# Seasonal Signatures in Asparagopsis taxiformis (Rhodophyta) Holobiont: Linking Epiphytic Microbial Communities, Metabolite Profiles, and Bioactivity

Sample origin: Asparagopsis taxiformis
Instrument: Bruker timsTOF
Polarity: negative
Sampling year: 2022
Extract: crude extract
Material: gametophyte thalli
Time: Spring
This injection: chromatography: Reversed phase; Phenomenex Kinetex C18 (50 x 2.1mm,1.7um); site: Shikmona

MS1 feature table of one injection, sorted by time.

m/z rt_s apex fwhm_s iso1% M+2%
840.481 630 1.2e3 11 - -
365.265 632 5.3e3 53 29 38
419.151 632 4.6e3 79 39 50
485.271 632 3.9e3 77 - -
823.645 632 3.2e3 61 56 -
707.528 632 2.8e3 8 - -
683.531 632 2.7e3 8 - -
707.579 632 2.7e3 56 - -
343.268 632 2.6e3 83 - -
705.472 632 2.4e3 34 - -
429.213 632 2.3e3 21 - -
718.704 632 2.1e3 11 85 -
756.530 632 2.1e3 48 - -
719.811 632 2.1e3 13 - -
718.654 632 2.0e3 11 - -
719.946 632 2.0e3 13 - -
719.102 632 1.9e3 15 116 -
705.505 632 1.7e3 17 - -
474.330 632 1.7e3 9 - -
553.312 632 1.6e3 13 - -
171.103 632 1.3e3 25 - -
714.578 632 1.2e3 11 - -
638.287 634 4.5e3 19 - -
537.395 634 4.1e3 64 37 37
723.498 634 3.9e3 68 48 -
515.281 634 3.5e3 61 - -
706.586 634 3.2e3 65 - -
991.382 634 2.6e3 13 - -
719.778 634 2.4e3 15 - -
443.142 634 2.4e3 80 - -
719.170 634 2.2e3 13 89 -
718.860 634 2.0e3 15 88 -
779.572 634 1.8e3 43 - -
837.537 634 1.8e3 9 - -
967.338 634 1.8e3 13 - -
718.690 634 1.8e3 11 - -
718.802 634 1.7e3 9 - -
174.077 634 1.7e3 15 - -
720.058 634 1.6e3 9 126 -
523.336 634 1.4e3 43 - -
678.276 634 1.2e3 15 - -
791.495 636 5.0e3 13 56 -
719.550 636 4.1e3 45 48 82
647.306 636 3.1e3 52 - -
528.450 636 2.6e3 55 - -
645.512 636 2.3e3 72 - -
680.619 636 2.3e3 60 - -
851.551 636 2.3e3 20 - -
719.069 636 2.1e3 15 - -
719.848 636 2.1e3 9 68 -
563.468 636 2.1e3 11 - -
718.962 636 2.0e3 9 - -
718.757 636 2.0e3 13 - -
718.998 636 1.9e3 15 - -
791.530 636 1.9e3 17 - -
765.556 636 1.8e3 42 - -
719.758 636 1.8e3 9 - -
719.917 636 1.7e3 13 - -
122.969 636 1.6e3 33 - -
455.272 636 1.6e3 75 - -
680.451 636 1.5e3 41 - -
586.362 636 1.4e3 54 - -
734.308 638 5.4e3 11 - -
678.451 638 5.2e3 56 - -
328.286 638 4.7e3 11 - -
561.438 638 4.5e3 62 46 -
718.577 638 3.0e3 23 - -
845.636 638 2.9e3 51 - -
718.605 638 2.8e3 28 79 -
717.574 638 2.6e3 55 - -
710.264 638 2.4e3 17 - -
678.601 638 2.3e3 57 - -
625.399 638 1.9e3 46 - -
695.473 638 1.8e3 29 - -
688.493 638 1.6e3 19 - -
487.365 638 1.6e3 60 - -
537.351 638 1.5e3 40 - -
627.520 638 1.4e3 26 - -
704.885 638 1.3e3 11 - -
614.357 638 1.2e3 17 - -
737.470 639 4.0e3 53 62 -
717.609 639 3.2e3 80 - -
611.383 639 3.0e3 61 - -
481.302 639 2.7e3 122 - -
749.543 639 2.0e3 15 - -
511.260 639 1.8e3 122 - -
313.114 639 1.3e3 15 - -
365.284 641 2.6e3 15 - -
199.170 641 1.9e3 75 - -
433.263 641 1.8e3 62 - -
410.265 641 1.4e3 35 - -
703.155 641 1.3e3 20 - -
614.330 641 1.3e3 16 - -
359.262 641 1.3e3 29 - -
607.371 641 1.3e3 24 - -
419.302 641 1.3e3 28 - -
702.881 641 1.2e3 22 - -
435.848 643 5.2e3 8 - -
732.295 643 4.0e3 8 - -
869.475 643 2.8e3 8 - -
846.638 643 2.1e3 55 - -
549.422 643 1.8e3 73 - -
480.307 643 1.8e3 33 - -
726.624 643 1.4e3 18 - -
702.928 643 1.4e3 11 - -
501.417 645 5.2e3 58 38 -
832.677 645 4.9e3 109 - -
344.280 645 4.9e3 15 - -
736.289 645 4.4e3 11 - -
726.260 645 2.2e3 9 - -
345.283 645 2.2e3 66 - -
750.303 645 1.9e3 15 - -
540.329 645 1.8e3 46 - -
691.521 645 1.7e3 54 - -
612.386 645 1.6e3 40 - -
171.139 645 1.5e3 16 - -
221.067 647 4.5e3 78 - -
172.911 647 3.9e3 9 - -
534.303 647 3.3e3 9 - -
773.633 647 2.7e3 53 - -
543.443 647 2.6e3 23 - -
383.175 647 2.4e3 91 - -
596.377 647 2.2e3 56 - -
590.479 647 1.9e3 20 - -
606.449 647 1.3e3 39 - -
578.479 649 4.5e3 7 - -
372.304 649 4.4e3 7 - -
536.353 649 3.6e3 62 - -
1211.752 649 3.1e3 20 94 85
365.219 649 2.9e3 58 - -
613.329 649 2.7e3 62 - -
477.387 649 2.5e3 69 - -
237.099 649 2.5e3 67 - -
657.335 649 2.1e3 62 - -
446.241 649 2.1e3 77 - -
931.420 649 1.8e3 9 - -
473.282 649 1.7e3 63 - -
569.282 649 1.7e3 54 - -
679.605 649 1.4e3 29 - -
223.028 649 1.2e3 11 - -
182.989 651 4.5e3 186 - -
232.925 651 4.3e3 9 - -
382.333 651 4.1e3 7 - -
666.493 651 2.7e3 7 - -
363.185 651 2.6e3 97 - -
779.513 651 2.3e3 27 - -
714.580 651 1.9e3 18 - -
1173.760 651 1.7e3 17 - -
757.525 651 1.6e3 48 - -
683.422 651 1.5e3 26 - -
661.578 651 1.3e3 9 - -
339.237 651 1.3e3 13 - -
253.093 652 5.2e3 73 - -
681.412 652 4.5e3 11 42 -
531.373 652 2.4e3 53 - -
611.452 652 2.3e3 14 - -
686.512 652 2.1e3 7 - -
669.604 652 1.8e3 51 - -
755.427 652 1.5e3 30 - -
226.831 652 1.4e3 16 - -
702.849 652 1.3e3 16 - -
339.200 652 1.1e3 13 - -
453.395 654 2.6e3 9 - -
144.965 654 2.1e3 103 - -
468.235 654 1.3e3 34 - -
548.425 656 4.4e3 104 - -
539.326 656 3.7e3 77 - -
939.456 656 3.7e3 8 - -
479.305 656 3.4e3 55 - -
774.577 656 3.3e3 6 - -
279.813 656 3.2e3 42 - -
759.617 656 3.2e3 68 56 -
771.503 656 2.8e3 13 - -
357.320 656 2.7e3 58 - -
487.269 656 2.2e3 69 - -
774.636 656 1.8e3 33 - -
889.442 656 1.7e3 9 - -
211.921 656 1.5e3 24 - -
702.986 656 1.1e3 20 - -
526.312 656 1.1e3 11 - -
124.991 658 4.3e3 56 - -
595.473 658 2.5e3 23 - -
198.840 658 2.1e3 39 - -
461.350 658 1.9e3 29 - -
290.776 658 1.7e3 26 - -
671.297 658 1.6e3 45 - -
702.398 658 1.3e3 29 - -
723.454 660 3.8e3 108 59 85
189.874 660 2.5e3 36 - -
425.185 660 2.5e3 65 - -
493.391 660 1.5e3 21 - -
265.148 660 1.5e3 11 - -
966.554 660 1.4e3 11 - -
688.769 660 1.3e3 14 - -
688.023 660 1.3e3 15 - -
689.195 660 1.3e3 14 - -
689.024 660 1.2e3 12 - -
288.779 661 4.3e3 40 - -
1033.534 661 4.0e3 7 - -
680.317 661 3.7e3 13 - -
